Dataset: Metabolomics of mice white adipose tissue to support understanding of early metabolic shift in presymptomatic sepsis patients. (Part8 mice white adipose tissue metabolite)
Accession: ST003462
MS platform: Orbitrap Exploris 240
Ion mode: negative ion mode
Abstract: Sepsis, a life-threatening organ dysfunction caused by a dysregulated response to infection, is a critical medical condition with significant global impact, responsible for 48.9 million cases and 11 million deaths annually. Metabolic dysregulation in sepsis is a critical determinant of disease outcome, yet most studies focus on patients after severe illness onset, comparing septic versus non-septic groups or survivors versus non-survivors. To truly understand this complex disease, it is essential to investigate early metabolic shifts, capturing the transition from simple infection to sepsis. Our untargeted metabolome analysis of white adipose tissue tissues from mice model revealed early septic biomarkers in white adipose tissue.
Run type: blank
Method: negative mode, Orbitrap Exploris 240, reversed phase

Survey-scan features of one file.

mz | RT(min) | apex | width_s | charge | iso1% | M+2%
175.942 | 4.01 | 3.4e4 | 12 | - | - | -
312.035 | 4.01 | 2.8e4 | 5 | - | - | -
492.223 | 4.01 | 2.6e4 | 3 | - | - | -
403.008 | 4.02 | 6.7e4 | 7 | - | - | -
300.992 | 4.02 | 4.4e4 | 7 | - | - | -
397.214 | 4.02 | 4.3e4 | 4 | - | - | -
398.005 | 4.02 | 4.3e4 | 5 | - | - | -
185.947 | 4.02 | 4.1e4 | 8 | - | - | -
393.202 | 4.02 | 3.9e4 | 4 | - | - | -
604.949 | 4.02 | 3.8e4 | 5 | - | - | -
157.931 | 4.02 | 3.7e4 | 8 | - | - | -
442.017 | 4.02 | 3.6e4 | 5 | - | - | -
589.942 | 4.02 | 3.4e4 | 5 | - | - | -
303.071 | 4.02 | 3.3e4 | 5 | - | - | -
902.613 | 4.02 | 3.1e4 | 3 | - | - | -
314.035 | 4.02 | 3.0e4 | 5 | - | - | -
143.952 | 4.02 | 3.0e4 | 10 | - | - | -
292.034 | 4.02 | 3.0e4 | 3 | - | - | -
638.309 | 4.02 | 3.0e4 | 3 | - | - | -
335.055 | 4.02 | 2.9e4 | 4 | - | - | -
443.220 | 4.02 | 2.8e4 | 4 | - | - | -
89.941 | 4.02 | 2.8e4 | 10 | - | - | -
113.989 | 4.02 | 2.8e4 | 8 | - | - | -
560.939 | 4.02 | 2.6e4 | 6 | - | - | -
239.088 | 4.02 | 2.5e4 | 3 | - | - | -
186.934 | 4.02 | 2.4e4 | 7 | - | - | -
257.078 | 4.02 | 2.3e4 | 4 | - | - | -
475.376 | 4.04 | 1.0e5 | 3 | - | - | -
432.011 | 4.04 | 8.2e4 | 5 | - | - | -
335.229 | 4.04 | 7.8e4 | 3 | - | - | -
424.235 | 4.04 | 7.2e4 | 4 | - | - | -
240.076 | 4.04 | 7.1e4 | 5 | - | - | -
702.096 | 4.04 | 6.9e4 | 5 | - | - | -
266.023 | 4.04 | 6.9e4 | 5 | - | - | -
589.370 | 4.04 | 5.4e4 | 3 | - | - | -
268.020 | 4.04 | 5.4e4 | 4 | - | - | -
416.201 | 4.04 | 4.9e4 | 4 | - | - | -
326.206 | 4.04 | 4.8e4 | 4 | - | - | -
397.276 | 4.04 | 4.8e4 | 4 | - | - | -
474.370 | 4.04 | 4.7e4 | 3 | - | - | -
344.039 | 4.04 | 4.7e4 | 4 | - | - | -
230.047 | 4.04 | 4.6e4 | 5 | - | - | -
484.189 | 4.04 | 4.5e4 | 5 | - | - | -
299.058 | 4.04 | 4.3e4 | 4 | - | - | -
140.150 | 4.04 | 4.2e4 | 5 | - | - | -
233.051 | 4.04 | 4.1e4 | 5 | - | - | -
327.084 | 4.04 | 4.1e4 | 5 | - | - | -
543.158 | 4.04 | 4.0e4 | 5 | - | - | -
447.206 | 4.04 | 4.0e4 | 3 | - | - | -
377.223 | 4.04 | 3.8e4 | 3 | - | - | -
242.091 | 4.04 | 3.7e4 | 4 | - | - | -
548.939 | 4.04 | 3.5e4 | 6 | - | - | -
527.163 | 4.04 | 3.5e4 | 5 | - | - | -
289.029 | 4.04 | 3.3e4 | 4 | - | - | -
383.233 | 4.04 | 3.2e4 | 3 | - | - | -
434.011 | 4.04 | 3.0e4 | 6 | - | - | -
392.979 | 4.04 | 2.6e4 | 5 | - | - | -
309.070 | 4.04 | 2.6e4 | 5 | - | - | -
539.164 | 4.04 | 2.5e4 | 3 | - | - | -
701.092 | 4.04 | 2.5e4 | 3 | - | - | -
440.019 | 4.04 | 2.5e4 | 4 | - | - | -
730.091 | 4.04 | 2.4e4 | 4 | - | - | -
293.092 | 4.04 | 2.3e4 | 3 | - | - | -
329.099 | 4.04 | 2.3e4 | 5 | - | - | -
673.092 | 4.04 | 2.3e4 | 3 | - | - | -
606.944 | 4.05 | 1.1e5 | 7 | - | - | -
265.015 | 4.05 | 1.1e5 | 5 | - | - | -
493.211 | 4.05 | 9.7e4 | 5 | - | - | -
378.212 | 4.05 | 9.5e4 | 4 | - | - | -
164.836 | 4.05 | 7.0e4 | 8 | - | - | -
343.031 | 4.05 | 6.5e4 | 7 | - | - | -
274.038 | 4.05 | 5.9e4 | 6 | - | - | -
424.217 | 4.05 | 5.8e4 | 3 | - | - | -
369.189 | 4.05 | 5.6e4 | 3 | - | - | -
146.935 | 4.05 | 4.9e4 | 69 | - | - | -
229.937 | 4.05 | 4.6e4 | 9 | - | - | -
87.925 | 4.05 | 4.6e4 | 23 | - | - | -
284.085 | 4.05 | 4.1e4 | 4 | - | - | -
330.072 | 4.05 | 4.0e4 | 5 | - | - | -
193.877 | 4.05 | 3.8e4 | 7 | - | - | -
443.005 | 4.05 | 3.1e4 | 5 | - | - | -
577.941 | 4.05 | 2.7e4 | 5 | - | - | -
431.003 | 4.05 | 2.6e4 | 6 | - | - | -
273.048 | 4.05 | 2.5e4 | 5 | - | - | -
258.085 | 4.05 | 2.4e4 | 6 | - | - | -
267.012 | 4.06 | 6.3e4 | 6 | - | - | -
213.918 | 4.06 | 4.7e4 | 8 | - | - | -
189.858 | 4.06 | 4.6e4 | 8 | - | - | -
283.061 | 4.06 | 4.0e4 | 3 | - | - | -
185.845 | 4.06 | 3.6e4 | 7 | - | - | -
352.054 | 4.06 | 3.6e4 | 4 | - | - | -
187.861 | 4.07 | 7.4e4 | 8 | - | - | -
183.848 | 4.07 | 4.7e4 | 8 | - | - | -
153.900 | 4.07 | 4.4e4 | 9 | - | - | -
238.858 | 4.07 | 3.4e4 | 8 | - | - | -
203.889 | 4.07 | 3.2e4 | 26 | - | - | -
398.059 | 4.07 | 2.8e4 | 4 | - | - | -
130.875 | 4.07 | 2.5e4 | 8 | - | - | -
282.071 | 4.07 | 2.3e4 | 5 | - | - | -
106.944 | 4.09 | 3.3e4 | 40 | - | - | -
305.870 | 4.11 | 2.9e4 | 29 | - | - | -
343.995 | 4.12 | 9.7e4 | 26 | 1 | 16 | -
155.910 | 4.13 | 5.5e4 | 13 | - | - | -
93.909 | 4.13 | 3.1e4 | 23 | - | - | -
267.887 | 4.13 | 2.8e4 | 47 | - | - | -
189.871 | 4.14 | 1.1e5 | 86 | - | - | -
275.919 | 4.14 | 8.4e4 | 16 | - | - | -
265.890 | 4.14 | 7.8e4 | 63 | - | - | -
242.887 | 4.14 | 7.5e4 | 85 | - | - | -
143.884 | 4.14 | 7.4e4 | 15 | - | - | -
210.879 | 4.14 | 5.1e4 | 11 | - | - | -
119.908 | 4.14 | 5.0e4 | 7 | - | - | -
224.921 | 4.14 | 2.5e4 | 14 | - | - | -
213.873 | 4.16 | 1.2e5 | 85 | - | - | -
145.881 | 4.17 | 6.7e4 | 9 | - | - | -
217.871 | 4.17 | 2.7e4 | 44 | - | - | -
163.897 | 4.17 | 2.6e4 | 7 | - | - | -
99.926 | 4.17 | 2.6e4 | 8 | - | - | -
220.909 | 4.18 | 6.7e4 | 21 | - | - | -
85.947 | 4.18 | 6.4e4 | 10 | - | - | -
169.907 | 4.18 | 5.5e4 | 17 | - | - | -
315.864 | 4.18 | 2.5e4 | 23 | - | - | -
252.916 | 4.19 | 1.1e5 | 86 | - | - | -
171.879 | 4.19 | 5.5e4 | 10 | - | - | -
240.872 | 4.19 | 5.5e4 | 85 | - | - | -
208.934 | 4.19 | 2.9e4 | 7 | - | - | -
218.868 | 4.19 | 2.9e4 | 9 | - | - | -
244.884 | 4.19 | 2.9e4 | 15 | - | - | -
181.907 | 4.19 | 2.7e4 | 28 | - | - | -
332.796 | 4.19 | 2.5e4 | 10 | - | - | -
496.790 | 4.21 | 5.9e4 | 52 | - | - | -
188.888 | 4.21 | 5.0e4 | 18 | - | - | -
654.720 | 4.21 | 3.9e4 | 11 | 1 | 47 | -
469.781 | 4.21 | 3.2e4 | 9 | - | - | -
509.797 | 4.21 | 3.0e4 | 39 | - | - | -
235.910 | 4.21 | 2.9e4 | 25 | - | - | -
162.934 | 4.21 | 2.8e4 | 10 | - | - | -
303.913 | 4.22 | 1.0e5 | 74 | - | - | -
498.785 | 4.22 | 7.6e4 | 30 | 1 | 21 | 80
461.795 | 4.22 | 4.8e4 | 14 | 1 | 36 | 97
611.718 | 4.22 | 4.6e4 | 38 | 1 | 28 | -
305.860 | 4.22 | 2.9e4 | 54 | - | - | -
138.860 | 4.22 | 2.5e4 | 48 | - | - | -
352.853 | 4.23 | 9.9e4 | 28 | - | - | -
102.934 | 4.23 | 7.7e4 | 97 | - | - | -
98.907 | 4.23 | 5.2e4 | 41 | - | - | -
187.889 | 4.23 | 4.4e4 | 24 | - | - | -
455.758 | 4.23 | 3.3e4 | 68 | - | - | -
227.901 | 4.23 | 3.2e4 | 14 | - | - | -
646.686 | 4.23 | 3.1e4 | 12 | - | - | -
91.912 | 4.24 | 9.8e4 | 88 | - | - | -
180.879 | 4.24 | 2.4e4 | 12 | - | - | -
453.786 | 4.25 | 8.7e4 | 84 | - | - | -
309.856 | 4.26 | 5.3e4 | 68 | - | - | -
455.787 | 4.26 | 3.9e4 | 63 | - | - | -
342.825 | 4.26 | 3.1e4 | 30 | - | - | -
186.888 | 4.26 | 2.7e4 | 24 | - | - | -
145.941 | 4.28 | 5.9e4 | 49 | - | - | -
184.890 | 4.28 | 4.1e4 | 29 | - | - | -
189.889 | 4.28 | 2.7e4 | 26 | - | - | -
192.890 | 4.29 | 2.5e4 | 29 | - | - | -
334.838 | 4.31 | 3.5e4 | 19 | - | - | -
145.941 | 4.32 | 4.6e4 | 5 | - | - | -
123.878 | 4.36 | 1.1e5 | 86 | - | - | -
226.900 | 4.36 | 7.9e4 | 86 | - | - | -
119.907 | 4.36 | 6.2e4 | 3 | - | - | -
101.934 | 4.36 | 2.5e4 | 6 | - | - | -
289.942 | 4.36 | 2.4e4 | 7 | - | - | -
253.965 | 4.37 | 4.2e4 | 11 | - | - | -
295.882 | 4.38 | 4.3e4 | 56 | - | - | -
159.860 | 4.39 | 3.0e4 | 29 | - | - | -
451.791 | 4.47 | 2.5e4 | 11 | 1 | 33 | -
191.020 | 4.49 | 4.6e4 | 22 | - | - | -
145.941 | 4.50 | 5.1e4 | 18 | - | - | -
193.944 | 4.51 | 2.5e4 | 2 | - | - | -
247.962 | 4.53 | 7.2e4 | 4 | - | - | -
229.902 | 4.53 | 7.0e4 | 4 | - | - | -
103.040 | 4.53 | 6.6e4 | 5 | - | - | -
239.931 | 4.53 | 4.0e4 | 4 | - | - | -
133.907 | 4.59 | 9.7e4 | 6 | - | - | -
274.960 | 4.60 | 2.8e4 | 42 | - | - | -
157.863 | 4.62 | 4.2e4 | 85 | - | - | -
211.831 | 4.63 | 2.7e4 | 9 | - | - | -
227.901 | 4.65 | 2.8e4 | 6 | - | - | -
227.902 | 4.68 | 2.5e4 | 5 | - | - | -
128.035 | 4.71 | 2.3e4 | 53 | - | - | -
191.932 | 4.74 | 2.4e4 | 6 | - | - | -
599.718 | 4.75 | 3.1e4 | 57 | - | - | -
349.836 | 4.75 | 2.9e4 | 7 | - | - | -
247.885 | 4.76 | 2.8e4 | 81 | - | - | -
119.907 | 4.78 | 6.8e4 | 3 | - | - | -
130.936 | 4.78 | 2.7e4 | 23 | - | - | -
246.965 | 4.84 | 4.3e4 | 77 | - | - | -
115.921 | 4.84 | 2.7e4 | 15 | - | - | -
216.871 | 4.84 | 2.5e4 | 7 | - | - | -
253.955 | 4.85 | 5.2e4 | 4 | - | - | -
225.916 | 4.85 | 5.0e4 | 5 | - | - | -
235.944 | 4.86 | 8.2e4 | 4 | - | - | -
227.913 | 4.86 | 3.1e4 | 4 | - | - | -
420.789 | 4.89 | 2.3e4 | 17 | - | - | -
283.856 | 4.91 | 8.7e4 | 71 | - | - | -
165.844 | 4.91 | 8.0e4 | 65 | - | - | -
216.871 | 4.91 | 3.5e4 | 86 | - | - | -
173.876 | 4.91 | 3.5e4 | 54 | - | - | -
217.871 | 4.91 | 2.5e4 | 37 | - | - | -
203.844 | 4.96 | 4.0e4 | 39 | - | - | -
285.853 | 4.97 | 5.0e4 | 70 | - | - | -
218.867 | 4.97 | 2.8e4 | 23 | - | - | -
228.897 | 4.97 | 2.3e4 | 56 | - | - | -
126.874 | 4.98 | 4.1e4 | 71 | - | - | -
177.845 | 4.98 | 2.9e4 | 34 | - | - | -
267.848 | 5.00 | 4.7e4 | 66 | - | - | -
134.895 | 5.02 | 2.3e4 | 16 | - | - | -
255.861 | 5.04 | 2.9e4 | 10 | - | - | -
228.846 | 5.08 | 9.2e4 | 70 | - | - | -
227.905 | 5.08 | 6.0e4 | 18 | 1 | 28 | 80
199.805 | 5.08 | 5.0e4 | 61 | - | - | -
259.816 | 5.08 | 3.2e4 | 68 | - | - | -
215.905 | 5.08 | 2.8e4 | 55 | - | - | -
197.808 | 5.09 | 1.1e5 | 65 | - | - | -
230.843 | 5.09 | 6.5e4 | 72 | - | - | -
85.947 | 5.09 | 4.9e4 | 20 | - | - | -
150.876 | 5.09 | 4.2e4 | 58 | - | - | -
184.856 | 5.09 | 3.0e4 | 21 | - | - | -
195.811 | 5.11 | 9.4e4 | 70 | - | - | -
255.822 | 5.11 | 8.8e4 | 73 | - | - | -
257.819 | 5.11 | 8.2e4 | 73 | - | - | -
237.933 | 5.12 | 6.0e4 | 23 | - | - | -
247.962 | 5.12 | 4.3e4 | 23 | - | - | -
523.775 | 5.12 | 2.5e4 | 61 | - | - | -
340.854 | 5.13 | 4.2e4 | 84 | - | - | -
533.775 | 5.14 | 5.4e4 | 45 | - | - | -
404.846 | 5.14 | 3.6e4 | 9 | - | - | -
486.787 | 5.14 | 2.7e4 | 30 | - | - | -
280.869 | 5.14 | 2.6e4 | 24 | - | - | -
210.867 | 5.15 | 2.9e4 | 25 | - | - | -
724.703 | 5.15 | 2.4e4 | 58 | - | - | -
673.705 | 5.17 | 2.6e4 | 57 | - | - | -
316.870 | 5.17 | 2.3e4 | 40 | - | - | -
199.887 | 5.18 | 3.9e4 | 24 | - | - | -
191.867 | 5.19 | 2.3e4 | 63 | - | - | -
227.902 | 5.23 | 2.6e4 | 8 | - | - | -
100.905 | 5.24 | 2.3e4 | 13 | - | - | -
474.760 | 5.26 | 2.3e4 | 49 | - | - | -
275.880 | 5.28 | 5.7e4 | 78 | - | - | -
128.871 | 5.28 | 2.5e4 | 48 | - | - | -
157.899 | 5.30 | 6.5e4 | 42 | - | - | -
185.884 | 5.30 | 4.5e4 | 67 | - | - | -
218.868 | 5.30 | 2.8e4 | 20 | - | - | -
178.880 | 5.31 | 4.6e4 | 68 | - | - | -
242.852 | 5.31 | 4.0e4 | 48 | - | - | -
277.877 | 5.31 | 2.5e4 | 22 | - | - | -
217.851 | 5.31 | 2.4e4 | 34 | - | - | -
227.879 | 5.31 | 2.3e4 | 82 | - | - | -
320.886 | 5.32 | 7.7e4 | 50 | - | - | -
318.798 | 5.32 | 4.2e4 | 16 | - | - | -
143.865 | 5.32 | 3.2e4 | 56 | - | - | -
252.830 | 5.32 | 3.0e4 | 30 | - | - | -
223.840 | 5.33 | 3.9e4 | 55 | - | - | -
227.902 | 5.33 | 2.8e4 | 11 | - | - | -
181.898 | 5.33 | 2.3e4 | 10 | - | - | -
316.801 | 5.34 | 6.5e4 | 24 | - | - | -
476.777 | 5.34 | 5.4e4 | 25 | - | - | -
204.897 | 5.34 | 2.7e4 | 24 | - | - | -
308.864 | 5.36 | 7.2e4 | 24 | - | - | -
466.817 | 5.36 | 4.3e4 | 26 | - | - | -
327.831 | 5.36 | 2.7e4 | 28 | - | - | -
292.869 | 5.36 | 2.6e4 | 53 | - | - | -
328.828 | 5.37 | 7.3e4 | 58 | - | - | -
298.835 | 5.37 | 4.7e4 | 12 | - | - | -
219.951 | 5.37 | 2.6e4 | 32 | - | - | -
482.790 | 5.38 | 8.0e4 | 30 | - | - | -
554.720 | 5.38 | 5.5e4 | 24 | - | - | -
275.906 | 5.38 | 2.8e4 | 13 | - | - | -
174.829 | 5.38 | 2.8e4 | 31 | - | - | -
324.835 | 5.38 | 2.7e4 | 13 | - | - | -
231.871 | 5.39 | 1.0e5 | 78 | - | - | -
521.774 | 5.39 | 6.8e4 | 18 | 1 | 18 | -
207.919 | 5.39 | 6.0e4 | 31 | - | - | -
212.882 | 5.39 | 4.3e4 | 59 | - | - | -
214.880 | 5.39 | 2.7e4 | 24 | - | - | -
484.789 | 5.40 | 6.0e4 | 39 | - | - | -
203.906 | 5.40 | 5.6e4 | 24 | - | - | -
556.719 | 5.40 | 4.1e4 | 35 | - | - | -
262.858 | 5.40 | 3.0e4 | 24 | - | - | -
265.877 | 5.40 | 3.0e4 | 31 | - | - | -
534.805 | 5.40 | 2.8e4 | 21 | - | - | -
622.707 | 5.40 | 2.5e4 | 24 | - | - | -
203.886 | 5.41 | 6.8e4 | 33 | - | - | -
234.924 | 5.41 | 6.0e4 | 37 | - | - | -
172.830 | 5.41 | 5.9e4 | 57 | - | - | -
253.919 | 5.41 | 3.4e4 | 26 | - | - | -
159.897 | 5.41 | 2.7e4 | 9 | - | - | -
281.903 | 5.41 | 2.5e4 | 11 | - | - | -
326.903 | 5.43 | 2.4e4 | 32 | - | - | -
240.855 | 5.44 | 4.4e4 | 5 | - | - | -
375.843 | 5.44 | 4.0e4 | 50 | 1 | 38 | -
353.849 | 5.44 | 2.3e4 | 11 | - | - | -
265.851 | 5.45 | 6.9e4 | 73 | - | - | -
169.925 | 5.45 | 6.5e4 | 42 | - | - | -
243.890 | 5.45 | 4.9e4 | 32 | - | - | -
534.780 | 5.45 | 3.3e4 | 43 | - | - | -
297.827 | 5.46 | 5.9e4 | 68 | - | - | -
279.906 | 5.46 | 5.8e4 | 41 | - | - | -
349.837 | 5.46 | 4.1e4 | 24 | - | - | -
408.789 | 5.46 | 3.7e4 | 15 | - | - | -
325.833 | 5.46 | 3.2e4 | 24 | - | - | -
159.887 | 5.46 | 2.9e4 | 25 | - | - | -
304.909 | 5.46 | 2.7e4 | 4 | - | - | -
420.841 | 5.46 | 2.7e4 | 38 | - | - | -
222.985 | 5.46 | 2.3e4 | 35 | - | - | -
213.915 | 5.47 | 9.9e4 | 41 | - | - | -
224.895 | 5.47 | 6.2e4 | 34 | - | - | -
472.834 | 5.47 | 3.6e4 | 17 | - | - | -
235.858 | 5.47 | 3.4e4 | 9 | - | - | -
340.836 | 5.47 | 3.2e4 | 24 | - | - | -
148.879 | 5.49 | 1.1e5 | 86 | - | - | -
494.790 | 5.49 | 9.4e4 | 86 | - | - | -
289.934 | 5.49 | 5.3e4 | 53 | - | - | -
317.091 | 5.50 | 6.6e4 | 5 | - | - | -
103.920 | 5.50 | 4.9e4 | 4 | - | - | -
416.847 | 5.50 | 4.2e4 | 48 | - | - | -
341.835 | 5.50 | 4.0e4 | 10 | - | - | -
473.988 | 5.51 | 8.4e4 | 4 | - | - | -
265.023 | 5.51 | 7.6e4 | 4 | - | - | -
465.954 | 5.51 | 4.6e4 | 3 | - | - | -
271.059 | 5.51 | 4.4e4 | 3 | - | - | -
199.007 | 5.51 | 3.8e4 | 6 | - | - | -
464.985 | 5.51 | 3.5e4 | 4 | - | - | -
338.830 | 5.51 | 2.9e4 | 7 | - | - | -
255.044 | 5.52 | 1.1e5 | 3 | - | - | -
157.931 | 5.52 | 1.0e5 | 3 | - | - | -
305.989 | 5.52 | 1.0e5 | 4 | - | - | -
458.152 | 5.52 | 1.0e5 | 3 | - | - | -
143.952 | 5.52 | 9.8e4 | 4 | - | - | -
299.919 | 5.52 | 9.8e4 | 5 | - | - | -
429.977 | 5.52 | 9.5e4 | 3 | - | - | -
301.988 | 5.52 | 9.2e4 | 3 | - | - | -
346.007 | 5.52 | 9.2e4 | 3 | - | - | -
175.942 | 5.52 | 8.7e4 | 4 | - | - | -
302.080 | 5.52 | 8.6e4 | 3 | - | - | -
186.934 | 5.52 | 7.2e4 | 3 | - | - | -
309.983 | 5.52 | 6.9e4 | 4 | - | - | -
343.008 | 5.52 | 6.7e4 | 4 | - | - | -
203.082 | 5.52 | 6.5e4 | 5 | - | - | -
118.993 | 5.52 | 6.2e4 | 9 | - | - | -
161.046 | 5.52 | 5.8e4 | 5 | - | - | -
340.008 | 5.52 | 5.7e4 | 3 | - | - | -
345.008 | 5.52 | 5.5e4 | 3 | - | - | -
398.163 | 5.52 | 5.4e4 | 3 | - | - | -
274.062 | 5.52 | 5.2e4 | 4 | - | - | -
334.096 | 5.52 | 4.8e4 | 3 | - | - | -
141.936 | 5.52 | 4.4e4 | 5 | - | - | -
454.027 | 5.52 | 4.3e4 | 4 | - | - | -
191.020 | 5.52 | 4.2e4 | 5 | - | - | -
203.087 | 5.52 | 4.1e4 | 5 | - | - | -
264.015 | 5.52 | 4.0e4 | 3 | - | - | -
180.034 | 5.52 | 3.9e4 | 6 | - | - | -
659.094 | 5.52 | 3.9e4 | 3 | - | - | -
287.088 | 5.52 | 3.7e4 | 5 | - | - | -
189.940 | 5.52 | 3.5e4 | 5 | - | - | -
448.010 | 5.52 | 3.4e4 | 5 | - | - | -
260.096 | 5.52 | 3.3e4 | 3 | - | - | -
201.071 | 5.52 | 3.3e4 | 6 | - | - | -
325.014 | 5.53 | 1.0e5 | 4 | - | - | -
262.018 | 5.53 | 1.0e5 | 4 | - | - | -
399.172 | 5.53 | 9.9e4 | 3 | - | - | -
316.057 | 5.53 | 9.7e4 | 4 | - | - | -
684.279 | 5.53 | 8.1e4 | 3 | - | - | -
272.048 | 5.53 | 7.4e4 | 4 | - | - | -
508.009 | 5.53 | 7.0e4 | 3 | - | - | -
306.028 | 5.53 | 6.9e4 | 4 | - | - | -
290.057 | 5.53 | 6.9e4 | 4 | - | - | -
378.008 | 5.53 | 6.6e4 | 4 | - | - | -
432.144 | 5.53 | 6.5e4 | 3 | - | - | -
241.083 | 5.53 | 6.5e4 | 3 | - | - | -
344.007 | 5.53 | 6.2e4 | 4 | - | - | -
316.018 | 5.53 | 4.9e4 | 3 | - | - | -
295.999 | 5.53 | 4.7e4 | 3 | - | - | -
100.953 | 5.53 | 3.8e4 | 15 | - | - | -
327.011 | 5.53 | 3.4e4 | 3 | - | - | -
325.064 | 5.53 | 3.4e4 | 3 | - | - | -
322.048 | 5.53 | 3.1e4 | 5 | - | - | -
145.926 | 5.53 | 2.8e4 | 9 | - | - | -
203.074 | 5.53 | 2.5e4 | 3 | - | - | -
399.017 | 5.53 | 2.5e4 | 3 | - | - | -
322.998 | 5.54 | 9.7e4 | 4 | - | - | -
507.164 | 5.54 | 6.5e4 | 3 | - | - | -
441.167 | 5.54 | 6.1e4 | 3 | - | - | -
319.994 | 5.54 | 6.1e4 | 4 | - | - | -
560.166 | 5.54 | 5.2e4 | 3 | - | - | -
503.152 | 5.54 | 5.2e4 | 3 | - | - | -
550.130 | 5.54 | 4.7e4 | 3 | - | - | -
367.027 | 5.54 | 4.7e4 | 4 | - | - | -
556.166 | 5.54 | 4.6e4 | 3 | - | - | -
590.100 | 5.54 | 4.5e4 | 3 | - | - | -
277.060 | 5.54 | 4.1e4 | 3 | - | - | -
305.021 | 5.54 | 4.0e4 | 4 | - | - | -
324.006 | 5.54 | 3.5e4 | 3 | - | - | -
320.013 | 5.54 | 2.8e4 | 3 | - | - | -
